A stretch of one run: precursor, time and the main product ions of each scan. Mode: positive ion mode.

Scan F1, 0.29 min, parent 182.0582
strong (>30%): 182.0600
medium (5-30%): 159.9681 141.9581 81.0323 124.0458 140.9535
weak (<5%): 109.0302 131.9715 168.9705 97.9700

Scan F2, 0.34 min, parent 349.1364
strong (>30%): 349.1358
medium (5-30%): 175.1193 146.0241 260.1306 290.0772 155.0392 187.0846 112.0879 131.1269 274.0583

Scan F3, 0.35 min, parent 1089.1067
strong (>30%): 150.0918 168.1026
medium (5-30%): 151.0952 169.1102
weak (<5%): 135.0687

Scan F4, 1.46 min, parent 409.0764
strong (>30%): 409.0782 177.0547
medium (5-30%): 233.0291 117.0335 199.0357 145.0308 371.0400 287.0239 178.0543 305.0364

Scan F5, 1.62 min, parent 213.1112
strong (>30%): 213.1099
medium (5-30%): 105.0338 210.0969 195.1373 207.1253 163.9664 91.0564 203.9634 149.0118 160.0461

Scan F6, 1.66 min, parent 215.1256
strong (>30%): 215.1272
medium (5-30%): 177.0535 145.0326 177.0040
weak (<5%): 117.0326 171.0930 163.1445 184.8791 169.0020 178.0627

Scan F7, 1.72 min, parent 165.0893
strong (>30%): 165.0870
medium (5-30%): 84.9601 117.0360 100.9899 140.9955 151.9431

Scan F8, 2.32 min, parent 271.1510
strong (>30%): 271.1521
weak (<5%): 266.9232 229.1582 167.1133 203.0210 230.8929 247.0883 177.0066 246.9732 248.0992

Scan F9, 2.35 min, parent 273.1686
strong (>30%): 273.1700
medium (5-30%): 271.1531 156.0377 208.0456 229.0330 260.9859 169.0505 127.1111 219.0208 248.9801

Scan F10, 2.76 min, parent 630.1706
strong (>30%): 303.0876 630.1707 476.1153
medium (5-30%): 377.0541 449.1418 465.1397 153.0219 304.0874 177.0560 331.0993

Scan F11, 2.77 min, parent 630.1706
strong (>30%): 303.0863 476.1148 630.1743 153.0182
medium (5-30%): 377.0549 449.1494 395.0623 177.0573 304.0913 85.0278

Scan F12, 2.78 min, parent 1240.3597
strong (>30%): 633.1790 303.0870 611.1939
medium (5-30%): 634.1841 449.1412 465.1363 612.2034 667.1515 153.0198 304.0901

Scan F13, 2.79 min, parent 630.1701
strong (>30%): 303.0866 630.1709 476.1199
medium (5-30%): 153.0196 304.0879 449.1418 395.0674 465.1437 177.0618 281.0685

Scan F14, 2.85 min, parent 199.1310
strong (>30%): 199.1316
medium (5-30%): 176.9879 172.9668 188.0678 137.0639
weak (<5%): 143.9591 165.0329 172.0213 176.0133 181.0507

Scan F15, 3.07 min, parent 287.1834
strong (>30%): 287.1835
medium (5-30%): 149.0244 284.2041 99.0817 236.9527 90.9787 237.0741 271.1447 250.8687 278.1037

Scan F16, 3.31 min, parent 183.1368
strong (>30%): 183.1387
medium (5-30%): 159.9716 141.9591 93.0643 177.9801 137.0496 140.9529 158.9282 113.9631 141.9914

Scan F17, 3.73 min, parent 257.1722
strong (>30%): 257.1737
medium (5-30%): 234.1081 201.9198 249.0288 230.1587 136.1098 161.1338 237.2147 124.1123 111.0811

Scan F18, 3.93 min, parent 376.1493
strong (>30%): 376.1502
medium (5-30%): 281.9694 274.9433 242.0427 284.1188 318.8641 166.8621 191.0345 226.0034 312.9755

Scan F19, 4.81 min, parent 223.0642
strong (>30%): 223.0625
medium (5-30%): 207.0365 200.0549 189.9566 198.1415 158.0284 209.0184 219.0338 164.9686 167.0236

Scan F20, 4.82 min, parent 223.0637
strong (>30%): 223.0672
medium (5-30%): 194.0445 166.9535 140.0070 149.0123 128.9498 199.0352 177.0466 211.0083 178.0934

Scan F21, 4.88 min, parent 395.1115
strong (>30%): 395.1130
medium (5-30%): 260.9254 310.1062 256.9436 222.8719 267.9500 380.1017 322.9176 330.1932 252.2701

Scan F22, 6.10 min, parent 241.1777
strong (>30%): 81.0296
medium (5-30%): 142.0637 153.0902 204.9348 139.0718 221.9474 191.9524 233.9668 225.9159 142.1826

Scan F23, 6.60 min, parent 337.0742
strong (>30%): 337.0733
medium (5-30%): 162.0023 228.0502 237.9589 227.8413 248.0783 285.0565 250.0193 229.9951 332.0563

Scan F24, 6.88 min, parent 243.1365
strong (>30%): 243.1351
medium (5-30%): 229.9558 219.0632 225.9248 189.0282 202.1831 89.9395 124.1212 175.0739 184.8899

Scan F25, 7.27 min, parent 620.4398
strong (>30%): 620.4446
medium (5-30%): 177.1135 393.9980 133.0822 331.9447 478.0092 605.5302 260.8929 279.1399 319.2283

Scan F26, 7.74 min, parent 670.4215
strong (>30%): 670.4235
medium (5-30%): 331.1716 199.0934
weak (<5%): 347.1648 243.1167 435.2165 287.1467 171.0649 537.3217 155.0757

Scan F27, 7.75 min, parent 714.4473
strong (>30%): 714.4467
weak (<5%): 287.1442 711.5157 375.1944 199.0940 463.2630 641.3425 470.6866 479.2351 215.0926

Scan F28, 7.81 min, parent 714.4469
strong (>30%): 714.4464
weak (<5%): 287.1448 199.0938 301.1656 711.5014 276.9463 235.1957 605.3472 259.1150 271.1564

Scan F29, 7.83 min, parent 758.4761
strong (>30%): 758.4745
medium (5-30%): 754.5214 523.2695 391.1985 171.0629
weak (<5%): 215.0874 201.0751 260.9073 463.2521 687.3873

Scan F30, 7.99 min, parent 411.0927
strong (>30%): 409.2299 282.1784 313.2715 251.0746 115.1105 360.7500 266.9542 350.9004
medium (5-30%): 113.1300 345.1432

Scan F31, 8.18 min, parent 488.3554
strong (>30%): 471.3335 277.2103
medium (5-30%): 359.2076 472.3367 147.0829 150.1038 159.1234 221.1389 177.1130 473.3392

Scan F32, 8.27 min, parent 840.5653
strong (>30%): 840.5742
medium (5-30%): 131.0667 823.5457 277.2171 233.1990 133.0714 134.1018 89.0597 121.0654 135.1137

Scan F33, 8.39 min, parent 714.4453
strong (>30%): 714.4465
medium (5-30%): 711.4876
weak (<5%): 487.4720 641.3461 127.0398 133.0895 155.0689 287.1528 710.4781 149.0930

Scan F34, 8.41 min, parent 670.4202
strong (>30%): 670.4241
medium (5-30%): 419.2242 597.3278 303.1452 656.3732
weak (<5%): 183.1153 243.1182 199.0962 603.0511 350.8929

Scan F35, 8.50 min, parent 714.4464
strong (>30%): 714.4487
medium (5-30%): 711.4960 463.2526 215.0904 331.2069 375.1919 712.4586
weak (<5%): 391.1964 218.0749 654.7794

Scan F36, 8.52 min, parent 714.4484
strong (>30%): 714.4456
medium (5-30%): 199.1004 243.1164 463.2425 215.0909 273.1302 391.1910
weak (<5%): 711.4873 178.9683 412.9379

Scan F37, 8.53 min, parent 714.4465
strong (>30%): 714.4515
medium (5-30%): 375.2021 711.5063 642.2643 271.1537 233.1891 517.3560
weak (<5%): 133.0905 216.0950 331.1720

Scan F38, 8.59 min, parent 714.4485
strong (>30%): 714.4457
medium (5-30%): 243.1144 712.4650 711.5006
weak (<5%): 127.0399 419.2304 278.2229 229.0941 232.0919 601.3333

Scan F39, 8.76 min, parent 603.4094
strong (>30%): 603.4170 491.2955
medium (5-30%): 89.0582 147.0787 121.0656 277.2100 201.1184 133.0862 233.1992 303.2297

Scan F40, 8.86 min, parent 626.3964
strong (>30%): 626.3906
medium (5-30%): 199.0933 375.1913
weak (<5%): 606.4304 406.0797 623.8548 425.8412 132.9838 513.2422 623.5200

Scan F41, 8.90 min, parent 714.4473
strong (>30%): 714.4505
medium (5-30%): 375.1955 233.1906 642.3485 288.1610
weak (<5%): 127.0364 711.4456 641.3437 133.0840 711.5126

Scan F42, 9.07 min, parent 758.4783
strong (>30%): 287.1494 249.0066 243.1254 127.0409 467.2321 177.1072 299.1690 142.0517 171.0661 200.1207

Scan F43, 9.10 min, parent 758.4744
strong (>30%): 758.4713
medium (5-30%): 754.5226 755.5356 287.1498 479.2380
weak (<5%): 755.4385 523.2639 754.4031 331.1771 411.1411

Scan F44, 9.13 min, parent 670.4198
strong (>30%): 670.4236
medium (5-30%): 667.4020 597.3184 155.0691 166.0986 171.0659
weak (<5%): 130.0375 229.1080 200.0977 140.0722

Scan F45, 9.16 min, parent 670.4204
strong (>30%): 670.4209
medium (5-30%): 232.0932 331.1859
weak (<5%): 276.1430 435.2215 127.0387 666.4802 185.0892 257.1314 362.2143

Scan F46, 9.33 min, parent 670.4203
strong (>30%): 670.4223
medium (5-30%): 435.2161 347.1726 171.0624 611.3519
weak (<5%): 487.0044 155.0671 199.0901 666.4688 597.3259

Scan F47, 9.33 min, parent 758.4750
strong (>30%): 758.4754
medium (5-30%): 754.5214 347.1675 89.0594 279.1676 234.9557 686.3829 262.1095 685.3434 755.4952

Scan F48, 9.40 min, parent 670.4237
strong (>30%): 670.4252
medium (5-30%): 155.0683 668.4651
weak (<5%): 420.2277 436.2246 419.2255 253.0032 155.0545 171.0724 667.4678

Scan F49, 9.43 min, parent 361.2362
strong (>30%): 361.2400
medium (5-30%): 278.9164 307.1739
weak (<5%): 290.8662 295.0707

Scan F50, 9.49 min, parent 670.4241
strong (>30%): 670.4222
medium (5-30%): 243.1183 435.2226 271.1625 127.0359
weak (<5%): 287.1522 332.1786 199.0944 216.0975 598.3331

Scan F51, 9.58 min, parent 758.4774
strong (>30%): 758.4730
medium (5-30%): 199.0945 754.5222 755.5153 685.3664 271.1514 243.0903 289.1325 686.3940 178.0653

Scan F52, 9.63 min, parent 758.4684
strong (>30%): 758.4763
medium (5-30%): 754.5239
weak (<5%): 755.5256 262.1051 347.1689 642.0621 331.1832 366.2883 645.3443 685.3736

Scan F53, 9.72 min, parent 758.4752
strong (>30%): 758.4742
medium (5-30%): 754.5306 419.2147 315.1815 215.0853 685.3877 435.2181
weak (<5%): 478.2851 447.2630 227.1388

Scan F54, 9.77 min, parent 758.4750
strong (>30%): 758.4760
medium (5-30%): 754.5315 331.1708 737.5229 246.1101
weak (<5%): 742.6821 755.5222 173.0437 216.0863 686.3770

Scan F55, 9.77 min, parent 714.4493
strong (>30%): 714.4509
medium (5-30%): 463.2551 233.1870 227.1331 243.1167 287.1522
weak (<5%): 232.0941 303.1401 375.2171 479.2318

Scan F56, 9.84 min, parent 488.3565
strong (>30%): 471.3306 488.3627
medium (5-30%): 359.2103 121.0674 89.0621 472.3379 233.1937 133.0868 209.1205 277.2262

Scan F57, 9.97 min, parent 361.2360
strong (>30%): 361.2346
medium (5-30%): 177.0178

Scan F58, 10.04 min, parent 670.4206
strong (>30%): 670.4186
medium (5-30%): 171.0615 597.3206 215.0909
weak (<5%): 232.0957 436.2141 435.2189 283.2630 331.1690 667.3975

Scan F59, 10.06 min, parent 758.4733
strong (>30%): 758.4697
medium (5-30%): 347.1748 89.0592 243.1208 479.2444 271.1534 754.5224 332.1988 287.1443 218.0723

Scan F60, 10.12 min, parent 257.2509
strong (>30%): 257.2523
medium (5-30%): 103.0769 139.1556 83.0925 135.1372 173.1541 133.0860 97.0666 131.1087 153.1285

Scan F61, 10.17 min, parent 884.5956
strong (>30%): 884.5965
medium (5-30%): 277.2163 131.0701 133.0872 89.0606 165.1020 867.5962 757.4628 148.0942 177.1034

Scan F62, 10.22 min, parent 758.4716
strong (>30%): 758.4715
medium (5-30%): 177.1065 133.0824 754.5173
weak (<5%): 686.3843 755.5236 507.2786 508.2870 259.1185 420.2267

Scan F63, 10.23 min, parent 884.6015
strong (>30%): 884.5921 867.5626
medium (5-30%): 133.0866 277.2152 441.2216 134.0868 219.1315 177.1307 221.1507 222.8789

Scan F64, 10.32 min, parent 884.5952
strong (>30%): 884.5923 277.2202 233.1901
medium (5-30%): 757.4787 89.0652 121.0652 278.2168 135.1113 214.1174 175.0964

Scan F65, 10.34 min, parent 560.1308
strong (>30%): 560.1363
medium (5-30%): 277.2106 89.0558 300.0656 375.1064 191.1102 133.0862 286.0086 177.1114 373.0936

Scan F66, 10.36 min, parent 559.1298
strong (>30%): 559.1340
medium (5-30%): 225.0623 277.2214 300.0674 89.0602 209.1201 301.0616 229.0155 133.0892 211.1160

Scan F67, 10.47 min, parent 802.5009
strong (>30%): 802.4979
medium (5-30%): 798.4966 567.2910 259.1103 435.2177 243.1182 375.2090
weak (<5%): 798.5403 799.5574 800.3281

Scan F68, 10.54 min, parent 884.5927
strong (>30%): 884.5889
medium (5-30%): 177.1111 277.2103 133.0843 233.2039 867.5587 367.2069 278.2296 303.1347 147.0872

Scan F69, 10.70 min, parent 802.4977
strong (>30%): 802.5026
medium (5-30%): 799.5528 551.3173 798.5539 199.0939 595.3242 331.1946 288.1542 800.5673 375.1783

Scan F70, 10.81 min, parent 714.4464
strong (>30%): 714.4437
medium (5-30%): 287.1456 463.2587 331.1656 215.0904 641.3406
weak (<5%): 199.0908 711.4791 155.0683 479.2581

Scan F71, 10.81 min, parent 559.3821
strong (>30%): 133.0840 447.2606 209.1192 279.1765 89.0587 233.1960 259.2234 303.2344 496.2620 545.3371

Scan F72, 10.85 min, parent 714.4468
strong (>30%): 714.4503
medium (5-30%): 375.1967
weak (<5%): 711.4832 127.0345 171.0694 273.1230 601.9941 419.2053 303.1893 300.8043

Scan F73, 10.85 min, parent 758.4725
strong (>30%): 758.4735
medium (5-30%): 754.5015 755.5239 435.2200 331.1706 507.2805 287.1588
weak (<5%): 754.5501 216.0978 243.1210

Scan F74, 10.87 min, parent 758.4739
strong (>30%): 758.4750
medium (5-30%): 435.2259 754.5228 523.2590 259.1122 391.1919 755.5405 685.3859 713.4476
weak (<5%): 218.0693

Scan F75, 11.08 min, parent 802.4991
strong (>30%): 802.4994
medium (5-30%): 798.5429 347.1678 799.5279 271.1560 567.2864
weak (<5%): 690.3720 89.0612 798.4788 201.1254

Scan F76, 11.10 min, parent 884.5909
strong (>30%): 884.5967
medium (5-30%): 233.1891 147.0804 277.2184 867.5842 133.0880 463.2681 109.0684 867.4669 582.7333

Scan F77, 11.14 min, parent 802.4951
strong (>30%): 802.5006
medium (5-30%): 798.5521 178.1131 287.1400 215.0958 419.2258
weak (<5%): 199.0950 729.4210 234.1960 567.2994

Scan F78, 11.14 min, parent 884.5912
strong (>30%): 884.5886 233.1920
medium (5-30%): 89.0591 147.0791 133.0868 802.5106 209.1161 121.0606 189.0848 882.3299

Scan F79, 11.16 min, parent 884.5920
strong (>30%): 884.5989
medium (5-30%): 89.0600 121.0673 133.0865 87.0404 184.8881 233.1905 287.1377 308.8340 150.1522

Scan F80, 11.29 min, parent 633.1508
strong (>30%): 633.1488
medium (5-30%): 373.0976 372.1037 223.0640 374.0931 267.0041 301.0596 180.9731 225.0523 357.0719

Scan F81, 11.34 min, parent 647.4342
strong (>30%): 647.4418 133.0865 233.1844
medium (5-30%): 277.2176 89.0633 645.4058 177.1110 640.9323 221.1324 448.8159

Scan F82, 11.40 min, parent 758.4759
strong (>30%): 758.4735
medium (5-30%): 754.5112 331.1689
weak (<5%): 755.5129 155.0675 713.4432 315.1791 523.2697 228.1376 243.1239

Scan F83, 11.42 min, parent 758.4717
strong (>30%): 758.4746
medium (5-30%): 419.2251 754.5369
weak (<5%): 171.0652 262.1053 331.1732 755.5196 233.1821 139.0695 514.7066

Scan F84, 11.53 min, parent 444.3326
strong (>30%): 427.3083 315.1824 444.3357
medium (5-30%): 277.2166 233.1937 89.0607 121.0647 209.1197 316.1863 428.3059

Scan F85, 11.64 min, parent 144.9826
strong (>30%): 121.9668 144.9813
medium (5-30%): 86.0962 121.9382 123.9678 131.9645 103.9572

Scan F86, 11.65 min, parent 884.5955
strong (>30%): 884.5943
medium (5-30%): 713.4494 277.2198 233.1916 121.0648 881.5759 89.0626 165.0916 398.9246 714.4477

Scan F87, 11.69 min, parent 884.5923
strong (>30%): 884.5942
medium (5-30%): 133.0834 277.2183 713.4478 867.5729 89.0581 233.1947 215.0876 133.1062 612.2974

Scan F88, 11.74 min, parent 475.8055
strong (>30%): 475.8086 411.2228 467.2958 145.0762 465.3093 473.8274 464.8192 142.0600 210.1144 262.1386

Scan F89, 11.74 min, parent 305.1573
strong (>30%): 305.1576
medium (5-30%): 265.8377 234.8881 202.0992 212.2410 288.9071
weak (<5%): 303.1053

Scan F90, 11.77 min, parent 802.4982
strong (>30%): 802.4972
medium (5-30%): 798.5441
weak (<5%): 729.3938 331.1706 202.0801 215.0912 463.2589 89.0572 155.0891 228.1215

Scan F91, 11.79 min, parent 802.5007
strong (>30%): 802.5010
medium (5-30%): 798.5522 287.1426
weak (<5%): 798.6500 567.3031 799.5603 729.3935 261.1227 227.1362 552.3143

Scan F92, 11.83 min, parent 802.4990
strong (>30%): 802.4993
weak (<5%): 798.5292 799.5445 446.6989 185.0747 669.4131 259.1199 479.2422 568.3260 140.9761

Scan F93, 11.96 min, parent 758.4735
strong (>30%): 758.4767
weak (<5%): 435.2188 199.1014 419.2367 347.1694 754.5139 755.5389 233.1886 271.1514 183.0939

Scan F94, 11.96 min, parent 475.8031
strong (>30%): 467.2915 475.8036 464.8200 411.7336 408.7513 166.0928 233.1926 409.7545 133.0858 278.2159

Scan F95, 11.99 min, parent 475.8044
strong (>30%): 475.8037 411.2238 408.7577 464.8173
medium (5-30%): 210.1143 368.2599 459.2833 216.0834 177.1201 144.0739

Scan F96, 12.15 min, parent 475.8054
strong (>30%): 411.2333 467.2947 475.8035 473.3397 363.1735 177.1094 464.8194
medium (5-30%): 277.2195 121.0665 411.7275

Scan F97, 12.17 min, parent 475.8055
strong (>30%): 411.2430 133.0887 409.2572 475.8033 409.7558 464.8098 165.0918 391.1920 467.8009 177.1119

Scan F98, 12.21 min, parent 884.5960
strong (>30%): 884.5956 713.4415
medium (5-30%): 133.0881 277.2176 714.4445 121.0626 233.1957 868.5839 715.4472 711.9497

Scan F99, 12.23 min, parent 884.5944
strong (>30%): 884.5971
medium (5-30%): 713.4453 233.1916 277.2198 89.0590 147.0833 133.0863 714.4368 625.3840 311.2943

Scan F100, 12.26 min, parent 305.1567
strong (>30%): 305.1583
medium (5-30%): 303.1393 91.0530 162.9052 163.8972 147.0256 170.9658
weak (<5%): 202.8655

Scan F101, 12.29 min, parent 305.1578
strong (>30%): 305.1596
medium (5-30%): 303.1445 262.1111 303.1954 80.9473
weak (<5%): 264.1463 252.8254

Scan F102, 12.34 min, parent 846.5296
strong (>30%): 846.5274
medium (5-30%): 842.5651 843.5740 773.4211 262.1073 287.1445 713.4460
weak (<5%): 808.0114 842.6513 243.1267

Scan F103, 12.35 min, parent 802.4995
strong (>30%): 802.4983
medium (5-30%): 798.5500
weak (<5%): 287.1325 331.1748 171.0645 479.2312 507.2793 799.5457 567.3214 798.6094

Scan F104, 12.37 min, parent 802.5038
strong (>30%): 802.5012
medium (5-30%): 799.5641
weak (<5%): 523.2819 278.2242 376.2025 375.2019 798.5252 134.0891 800.2925 175.1304

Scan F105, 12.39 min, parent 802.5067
strong (>30%): 802.5050
medium (5-30%): 798.5501 799.5572 287.1474
weak (<5%): 551.3081 171.0608 391.2021 279.2206 111.0436 463.2491

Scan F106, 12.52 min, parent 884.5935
strong (>30%): 884.5989 713.4493
medium (5-30%): 233.1934 89.0598 714.4562 277.2167 133.0825 234.2001 391.2010 161.1201

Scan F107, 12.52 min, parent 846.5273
strong (>30%): 846.5249
medium (5-30%): 842.5786 807.9947 844.6149 479.2441 89.0625 625.3989
weak (<5%): 463.2690 184.1215 246.0974

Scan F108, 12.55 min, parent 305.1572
strong (>30%): 305.1569
weak (<5%): 212.2320 210.0889 303.1396 271.1063 162.9076 248.8768 284.8207 236.1517 80.9460

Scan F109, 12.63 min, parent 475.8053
strong (>30%): 467.2931 121.0650 411.2120 475.8064 133.0871 87.0436 277.2184 464.8166 367.7461 177.1115

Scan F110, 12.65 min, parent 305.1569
strong (>30%): 305.1562
medium (5-30%): 303.1324 303.1544 91.0548 176.0814
weak (<5%): 113.0577

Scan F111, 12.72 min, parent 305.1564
strong (>30%): 305.1580
medium (5-30%): 80.9511
weak (<5%): 280.9724 207.0135 280.8219

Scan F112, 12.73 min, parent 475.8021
strong (>30%): 464.8106 133.0818 89.0591 121.0620 188.1038 409.2541 459.2829 473.3219 309.1498 190.1275

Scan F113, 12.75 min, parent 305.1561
strong (>30%): 305.1574
medium (5-30%): 303.1384 161.1313
weak (<5%): 212.2388 208.1707

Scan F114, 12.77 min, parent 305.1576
strong (>30%): 305.1570
medium (5-30%): 303.1356 169.1012 80.9420 184.8845 286.0461
weak (<5%): 183.2241

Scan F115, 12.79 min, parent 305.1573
strong (>30%): 305.1562
medium (5-30%): 303.1535 80.9475 212.2375 262.8416
weak (<5%): 161.0673 90.9780

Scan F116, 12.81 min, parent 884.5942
strong (>30%): 884.5939 713.4457
medium (5-30%): 233.1903 714.4551 89.0594 177.1114 133.0852 277.2149 216.0957 121.0653

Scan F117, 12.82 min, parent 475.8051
strong (>30%): 464.8098 232.1317 277.2187 459.2725 89.0596 311.1205 467.2941 473.3202 465.3181 411.2183

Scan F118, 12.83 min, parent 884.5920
strong (>30%): 884.5966 713.4436
medium (5-30%): 233.1930 714.4567 277.2154 133.0858 757.4706 882.6091 867.5738 121.0645

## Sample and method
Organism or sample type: Citrus sinensis
MS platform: maXis 4G
Material: leaf
Extract: ethanol (100%)
Data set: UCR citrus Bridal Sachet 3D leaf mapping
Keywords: citrus, orange, HLB, greening, leaf
Repository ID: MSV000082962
